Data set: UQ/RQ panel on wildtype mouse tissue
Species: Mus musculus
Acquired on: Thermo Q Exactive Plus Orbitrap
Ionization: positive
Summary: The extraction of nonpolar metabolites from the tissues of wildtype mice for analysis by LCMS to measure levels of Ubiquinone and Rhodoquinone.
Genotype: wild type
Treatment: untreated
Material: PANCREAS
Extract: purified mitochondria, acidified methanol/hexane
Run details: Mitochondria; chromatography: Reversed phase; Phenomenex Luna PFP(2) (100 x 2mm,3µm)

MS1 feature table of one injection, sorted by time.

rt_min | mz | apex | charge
0.02 | 929.603 | 4.3e4 | -
0.02 | 883.505 | 3.6e4 | -
0.02 | 848.558 | 3.2e4 | -
0.03 | 822.554 | 5.2e4 | -
0.04 | 844.535 | 4.4e4 | -
0.04 | 830.553 | 3.4e4 | -
0.04 | 863.534 | 5.5e4 | -
0.04 | 929.589 | 4.6e4 | -
0.04 | 872.575 | 4.8e4 | -
0.04 | 828.544 | 4.6e4 | -
0.05 | 878.521 | 6.3e4 | -
0.06 | 850.553 | 5.6e4 | -
0.06 | 852.513 | 3.4e4 | -
0.06 | 850.564 | 6.0e4 | -
0.07 | 883.520 | 3.8e4 | -
0.07 | 879.526 | 3.2e4 | -
0.07 | 803.561 | 3.6e4 | -
0.07 | 830.577 | 3.7e4 | -
0.08 | 795.571 | 3.2e4 | -
0.08 | 929.577 | 3.9e4 | -
0.08 | 788.857 | 3.8e4 | -
0.08 | 816.571 | 5.6e4 | -
0.08 | 929.601 | 3.7e4 | -
0.09 | 861.504 | 7.2e4 | -
0.09 | 912.586 | 4.9e4 | -
0.09 | 926.523 | 5.8e4 | -
0.09 | 822.556 | 5.0e4 | -
0.10 | 873.573 | 3.2e4 | -
0.10 | 828.546 | 3.8e4 | -
0.10 | 803.557 | 3.2e4 | -
0.11 | 886.551 | 8.3e4 | -
0.12 | 798.575 | 6.3e4 | 1
0.12 | 928.581 | 5.8e4 | -
0.12 | 857.582 | 4.1e4 | -
0.12 | 883.514 | 3.2e4 | -
0.12 | 928.611 | 5.9e4 | -
0.13 | 863.536 | 6.1e4 | -
0.14 | 744.571 | 5.4e4 | -
0.14 | 848.565 | 4.4e4 | -
0.14 | 830.557 | 3.8e4 | -
0.14 | 879.530 | 3.1e4 | -
0.14 | 879.510 | 3.7e4 | -
0.14 | 854.586 | 3.7e4 | -
0.14 | 893.450 | 3.5e4 | -
0.15 | 926.521 | 6.2e4 | -
0.15 | 851.559 | 3.1e4 | -
0.15 | 878.532 | 6.4e4 | -
0.15 | 872.572 | 5.1e4 | -
0.15 | 803.555 | 3.7e4 | -
0.15 | 854.562 | 3.2e4 | 1
0.15 | 773.610 | 4.2e4 | -
0.16 | 773.599 | 5.3e4 | -
0.16 | 901.542 | 3.7e4 | -
0.16 | 908.512 | 3.4e4 | -
0.16 | 890.603 | 3.1e4 | -
0.16 | 861.507 | 7.4e4 | -
0.16 | 805.580 | 5.6e4 | -
0.16 | 912.558 | 4.5e4 | -
0.16 | 788.857 | 4.1e4 | 1
0.16 | 821.578 | 3.2e4 | -
0.16 | 798.577 | 7.1e4 | -
0.16 | 892.478 | 5.0e4 | -
0.17 | 933.534 | 3.5e4 | -
0.17 | 749.599 | 7.0e4 | -
0.17 | 816.548 | 6.4e4 | -
0.17 | 912.585 | 5.1e4 | -
0.18 | 926.537 | 5.7e4 | -
0.19 | 929.584 | 3.3e4 | -
0.19 | 770.570 | 6.3e4 | -
0.19 | 830.574 | 4.3e4 | -
0.20 | 822.553 | 5.2e4 | -
0.20 | 815.549 | 4.6e4 | -
0.20 | 788.735 | 6.6e4 | -
0.20 | 926.519 | 6.1e4 | -
0.20 | 864.532 | 3.6e4 | -
0.20 | 878.535 | 6.3e4 | -
0.20 | 734.670 | 5.8e4 | -
0.20 | 848.560 | 3.8e4 | -
0.21 | 844.543 | 3.5e4 | -
0.22 | 932.509 | 3.8e4 | -
0.22 | 929.574 | 3.6e4 | -
0.23 | 928.613 | 5.7e4 | -
0.23 | 816.570 | 5.1e4 | -
0.23 | 879.514 | 3.1e4 | -
0.23 | 719.564 | 3.8e4 | -
0.23 | 929.561 | 3.9e4 | -
0.23 | 831.553 | 3.5e4 | 2
0.23 | 868.549 | 3.2e4 | -
0.25 | 773.598 | 4.7e4 | -
0.26 | 848.563 | 4.2e4 | 1
0.26 | 893.456 | 3.5e4 | -
0.26 | 929.597 | 3.4e4 | -
0.26 | 873.574 | 3.3e4 | -
0.26 | 879.528 | 3.1e4 | -
0.26 | 863.540 | 5.8e4 | -
0.26 | 719.570 | 3.3e4 | -
0.27 | 749.599 | 6.3e4 | -
0.27 | 872.571 | 4.9e4 | -
0.27 | 844.545 | 3.3e4 | -
0.28 | 830.574 | 4.0e4 | -
0.28 | 908.514 | 3.4e4 | -
0.28 | 823.556 | 3.2e4 | -
0.28 | 803.570 | 3.1e4 | -
0.28 | 820.578 | 5.7e4 | -
0.28 | 816.548 | 6.5e4 | -
0.29 | 875.729 | 3.6e4 | -
0.29 | 745.578 | 3.4e4 | -
0.30 | 878.547 | 6.0e4 | -
0.30 | 879.523 | 3.2e4 | -
0.30 | 892.457 | 5.2e4 | -
0.30 | 851.563 | 3.2e4 | -
0.31 | 878.527 | 5.9e4 | -
0.31 | 844.535 | 4.3e4 | -
0.31 | 893.454 | 3.4e4 | -
0.31 | 828.557 | 4.2e4 | -
0.31 | 854.566 | 3.5e4 | -
0.32 | 850.566 | 6.2e4 | -
0.33 | 851.546 | 3.1e4 | -
0.33 | 817.565 | 3.5e4 | -
0.33 | 873.567 | 3.4e4 | -
0.33 | 892.455 | 5.3e4 | -
0.34 | 850.552 | 5.8e4 | -
0.34 | 863.542 | 5.3e4 | 1
0.34 | 932.493 | 3.5e4 | -
0.34 | 918.544 | 3.4e4 | -
0.34 | 798.581 | 6.6e4 | -
0.34 | 816.548 | 5.8e4 | -
0.35 | 929.597 | 3.4e4 | -
0.35 | 933.531 | 3.8e4 | -
0.36 | 820.587 | 5.2e4 | -
0.36 | 848.564 | 4.4e4 | 1
0.36 | 760.808 | 4.4e4 | -
0.36 | 893.449 | 4.3e4 | -
0.36 | 816.571 | 5.7e4 | -
0.37 | 773.600 | 4.2e4 | -
0.37 | 929.576 | 3.5e4 | -
0.37 | 822.550 | 5.1e4 | 1
0.37 | 883.522 | 3.0e4 | -
0.39 | 863.536 | 5.4e4 | 1
0.39 | 879.514 | 3.0e4 | -
0.39 | 830.561 | 3.7e4 | -
0.39 | 848.567 | 3.7e4 | -
0.40 | 788.736 | 6.9e4 | -
0.40 | 864.547 | 4.0e4 | -
0.40 | 893.469 | 3.7e4 | -
0.41 | 929.587 | 3.4e4 | -
0.42 | 803.555 | 3.3e4 | -
0.42 | 883.505 | 3.2e4 | -
0.42 | 878.532 | 6.8e4 | -
0.42 | 892.456 | 4.7e4 | -
0.42 | 863.535 | 5.3e4 | 1
0.42 | 851.559 | 3.1e4 | -
0.43 | 822.559 | 4.9e4 | -
0.43 | 883.523 | 3.4e4 | -
0.44 | 890.462 | 8.3e4 | 1
0.44 | 816.567 | 5.3e4 | -
0.44 | 848.557 | 4.1e4 | -
0.44 | 912.580 | 5.0e4 | -
0.44 | 672.408 | 4.5e4 | 1
0.44 | 803.571 | 3.3e4 | -
0.44 | 850.563 | 6.9e4 | -
0.44 | 878.553 | 5.7e4 | -
0.44 | 694.422 | 3.8e4 | -
0.44 | 943.480 | 3.3e4 | -
0.44 | 844.544 | 3.2e4 | -
0.44 | 742.562 | 3.8e4 | -
0.45 | 745.580 | 5.3e4 | -
0.45 | 650.395 | 4.7e4 | 2
0.45 | 892.477 | 3.3e4 | -
0.45 | 861.513 | 5.1e4 | -
0.45 | 606.368 | 4.5e4 | 1
0.45 | 817.567 | 3.4e4 | -
0.45 | 771.579 | 3.8e4 | -
0.45 | 652.417 | 3.3e4 | -
0.45 | 708.502 | 3.0e4 | -
0.45 | 826.578 | 7.8e4 | -
0.45 | 928.581 | 6.0e4 | -
0.45 | 828.554 | 5.2e4 | -
0.46 | 802.558 | 7.9e4 | -
0.46 | 875.497 | 4.3e4 | -
0.46 | 628.373 | 4.3e4 | -
0.46 | 873.562 | 3.5e4 | -
0.46 | 798.574 | 1.1e5 | 1
0.46 | 830.560 | 5.1e4 | -
0.46 | 907.612 | 7.7e4 | -
0.46 | 890.597 | 4.3e4 | -
0.46 | 901.560 | 3.1e4 | -
0.46 | 860.515 | 1.0e5 | -
0.46 | 892.472 | 3.1e4 | -
0.46 | 886.561 | 6.3e4 | -
0.46 | 802.574 | 5.0e4 | -
0.47 | 773.600 | 9.0e4 | -
0.47 | 734.778 | 6.0e4 | -
0.47 | 735.673 | 7.4e4 | 1
0.47 | 886.745 | 3.9e4 | -
0.47 | 950.757 | 3.5e4 | -
0.47 | 882.501 | 3.2e4 | -
0.47 | 952.770 | 5.6e4 | -
0.47 | 779.570 | 5.3e4 | -
0.47 | 914.759 | 4.1e4 | -
